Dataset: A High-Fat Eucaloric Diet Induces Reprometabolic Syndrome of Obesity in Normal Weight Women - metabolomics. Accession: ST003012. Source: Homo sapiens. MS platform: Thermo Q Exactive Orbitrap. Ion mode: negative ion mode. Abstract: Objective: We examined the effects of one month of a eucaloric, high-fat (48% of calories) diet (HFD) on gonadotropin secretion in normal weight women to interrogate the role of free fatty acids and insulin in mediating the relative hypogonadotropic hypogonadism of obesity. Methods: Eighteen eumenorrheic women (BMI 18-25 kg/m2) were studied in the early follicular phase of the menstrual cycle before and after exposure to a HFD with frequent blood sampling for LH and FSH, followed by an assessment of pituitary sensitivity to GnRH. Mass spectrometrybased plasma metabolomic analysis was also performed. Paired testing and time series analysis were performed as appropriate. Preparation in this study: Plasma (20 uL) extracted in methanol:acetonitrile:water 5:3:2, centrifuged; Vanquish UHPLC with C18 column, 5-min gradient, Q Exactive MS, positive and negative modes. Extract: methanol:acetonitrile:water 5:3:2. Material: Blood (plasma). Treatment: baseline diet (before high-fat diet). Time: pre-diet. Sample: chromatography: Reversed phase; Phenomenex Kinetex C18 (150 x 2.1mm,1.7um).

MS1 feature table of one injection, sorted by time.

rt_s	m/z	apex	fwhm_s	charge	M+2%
246	201.858	3.7e4	4	-	-
246	115.002	3.2e4	2	-	-
246	117.931	3.2e4	18	-	-
246	104.034	2.8e4	3	-	-
247	340.796	2.0e5	13	1	38
247	285.990	1.5e5	9	-	-
247	339.796	9.9e4	13	-	-
247	211.919	7.2e4	24	-	-
247	270.943	6.8e4	11	-	-
247	307.908	4.3e4	8	-	-
247	293.892	4.0e4	17	-	-
247	212.917	3.1e4	10	-	-
247	116.924	1.5e5	8	-	-
247	334.798	1.1e5	15	-	-
247	210.921	8.0e4	10	-	-
247	168.077	7.3e4	13	-	-
247	196.905	6.1e4	10	-	-
247	286.998	3.9e4	9	-	-
247	202.903	3.7e4	16	-	-
247	246.888	3.5e4	11	-	-
247	196.910	2.4e4	3	-	-
247	121.039	4.4e5	17	-	-
247	174.946	3.5e5	19	-	-
247	140.045	2.7e5	22	-	-
247	132.922	2.5e5	24	-	-
247	88.987	2.0e5	13	-	-
247	234.872	2.0e5	38	-	-
247	154.061	1.7e5	23	-	-
247	337.797	1.3e5	18	-	-
247	193.072	1.3e5	13	-	-
247	78.958	1.3e5	16	-	-
247	90.008	1.2e5	10	-	-
247	179.057	1.2e5	18	-	-
247	137.046	1.1e5	18	-	-
247	112.050	1.0e5	18	-	-
247	191.057	1.0e5	17	-	-
247	117.020	8.1e4	10	-	-
247	132.019	6.0e4	17	-	-
247	84.021	4.9e4	21	-	-
247	100.924	4.2e4	17	-	-
247	92.013	3.8e4	7	-	-
247	165.066	3.5e4	13	-	-
247	133.922	3.5e4	22	-	-
247	169.908	3.4e4	17	-	-
247	168.910	3.0e4	11	-	-
247	113.059	2.8e4	4	-	-
247	136.039	2.7e4	7	-	-
248	166.061	1.9e5	18	-	-
248	180.077	7.7e4	14	-	-
248	190.062	5.6e4	12	-	-
248	123.030	3.3e4	21	-	-
248	158.035	5.8e4	12	-	-
248	159.030	4.5e4	14	-	-
248	176.046	8.1e4	17	-	-
248	122.024	5.4e4	21	-	-
248	163.050	4.9e4	14	-	-
249	181.072	5.3e4	16	-	-
249	229.084	2.7e4	4	-	-
249	204.077	2.7e4	4	-	-
249	217.073	5.5e4	13	-	-
250	237.992	5.1e4	17	-	-
250	185.046	3.8e4	13	-	-
250	121.003	3.7e4	20	-	-
250	201.904	3.4e4	20	-	-
250	221.068	3.3e4	15	-	-
250	156.908	3.2e4	11	-	-
250	262.819	3.2e4	17	-	-
250	184.903	2.6e4	7	-	-
250	203.904	1.9e4	2	-	-
251	161.893	3.5e5	32	-	-
251	164.895	3.5e5	33	-	-
251	236.992	2.7e5	27	-	-
251	237.871	2.2e5	38	-	-
251	119.024	2.1e5	18	-	-
251	98.035	1.8e5	18	-	-
251	236.870	1.4e5	36	-	-
251	116.923	1.4e5	9	-	-
251	112.039	1.3e5	22	-	-
251	94.028	1.2e5	18	-	-
251	223.977	9.3e4	26	-	-
251	130.982	8.5e4	20	-	-
251	84.019	8.2e4	23	-	-
251	94.003	6.3e4	10	-	-
251	149.035	6.2e4	23	-	-
251	85.039	6.0e4	23	-	-
251	124.039	5.2e4	23	-	-
251	142.061	4.7e4	16	-	-
251	208.072	4.0e4	21	-	-
251	111.038	3.3e4	2	-	-
251	198.905	2.7e4	16	-	-
251	142.943	2.6e4	5	-	-
251	176.983	2.3e4	1	-	-
251	159.014	6.4e4	18	-	-
251	256.946	2.7e4	13	-	-
252	198.918	1.9e4	3	-	-
252	260.818	1.8e4	4	-	-
252	155.056	2.4e4	4	-	-
252	99.055	2.2e4	4	-	-
252	215.057	2.0e4	3	-	-
252	169.061	1.1e5	24	-	-
252	116.924	1.0e5	6	-	-
252	189.007	9.8e4	27	-	-
252	224.974	9.5e4	23	-	-
252	209.961	6.9e4	24	-	-
252	167.057	5.5e4	18	-	-
252	177.041	5.0e4	17	-	-
252	167.045	4.3e4	23	-	-
252	196.072	4.2e4	12	-	-
252	258.943	2.4e4	13	-	-
252	122.043	2.3e4	5	-	-
252	117.932	1.8e4	2	-	-
253	158.892	3.3e5	31	-	-
253	152.046	2.1e5	22	-	-
253	239.871	1.3e5	36	-	-
253	144.998	1.1e5	18	-	-
253	254.949	1.1e5	27	-	-
253	194.981	1.0e5	13	-	-
253	135.019	9.9e4	28	-	-
253	134.959	8.8e4	13	-	-
253	210.958	8.6e4	24	-	-
253	182.056	6.5e4	25	-	-
253	162.954	6.2e4	17	-	-
253	162.030	5.2e4	17	-	-
253	194.056	4.7e4	22	-	-
253	238.990	4.7e4	27	-	-
253	212.937	4.1e4	15	-	-
253	272.959	3.4e4	11	-	-
253	96.027	3.1e4	7	-	-
253	153.041	2.8e4	13	-	-
253	207.052	2.5e4	14	-	-
253	215.914	2.4e4	3	-	-
253	170.978	2.4e4	6	-	-
253	178.950	2.3e4	7	-	-
253	115.002	2.1e4	5	-	-
253	125.928	2.0e4	13	-	-
253	230.068	2.0e4	4	-	-
253	88.039	1.9e4	3	-	-
253	241.933	3.6e4	10	-	-
254	117.003	3.6e4	14	-	-
254	182.961	3.0e4	10	-	-
254	116.893	2.6e4	14	-	-
254	196.977	2.4e4	7	-	-
254	114.987	2.1e4	5	-	-
254	240.871	3.4e5	36	-	-
254	242.873	1.4e5	38	-	-
254	180.965	1.3e5	13	-	-
254	152.970	7.0e4	15	-	-
254	140.034	3.5e4	11	-	-
254	230.909	2.9e4	8	-	-
254	145.040	2.6e4	7	-	-
254	94.982	2.5e4	3	-	-
254	300.900	2.4e4	5	-	-
254	92.013	2.4e4	8	-	-
254	144.019	2.1e4	3	-	-
255	110.974	1.8e4	3	-	-
255	131.045	2.8e4	7	-	-
257	218.006	2.4e4	13	-	-
257	156.077	2.3e4	6	-	-
257	145.032	2.0e4	3	-	-
257	176.894	1.7e4	2	-	-
257	77.013	2.1e4	9	-	-
257	215.914	1.6e4	2	-	-
257	134.896	3.6e4	7	-	-
257	260.818	2.8e4	2	-	-
257	117.932	2.5e4	7	-	-
257	199.851	2.0e4	10	-	-
257	192.041	1.7e4	6	-	-
257	198.918	1.7e4	6	-	-
257	145.086	1.6e4	24	-	-
257	235.084	1.6e4	3	-	-
258	111.007	1.7e4	3	-	-
258	150.937	3.0e4	18	-	-
258	150.889	2.5e4	20	-	-
258	168.910	2.2e4	6	-	-
258	183.052	1.6e4	6	-	-
259	259.819	1.8e4	10	-	-
260	238.870	2.3e5	36	-	-
260	238.954	4.4e4	29	-	-
260	118.965	4.3e4	26	-	-
260	134.896	2.8e4	5	-	-
260	196.943	2.7e4	24	-	-
260	183.077	2.2e4	8	-	-
260	190.928	2.0e4	6	-	-
260	115.002	2.0e4	3	-	-
260	183.934	2.0e4	4	-	-
260	241.870	1.9e4	5	-	-
260	156.066	1.7e4	3	-	-
261	100.998	2.0e5	2	-	-
261	168.948	2.1e4	25	-	-
261	254.865	2.1e4	22	-	-
261	260.818	2.1e4	3	-	-
261	88.039	1.6e4	12	-	-
261	160.935	1.6e4	3	-	-
261	206.906	1.3e4	3	-	-
261	172.051	1.8e4	5	-	-
261	160.976	1.2e5	29	-	-
261	292.946	2.3e4	5	-	-
261	256.911	2.1e4	26	-	-
261	139.943	2.0e4	9	-	-
261	260.902	1.9e4	5	-	-
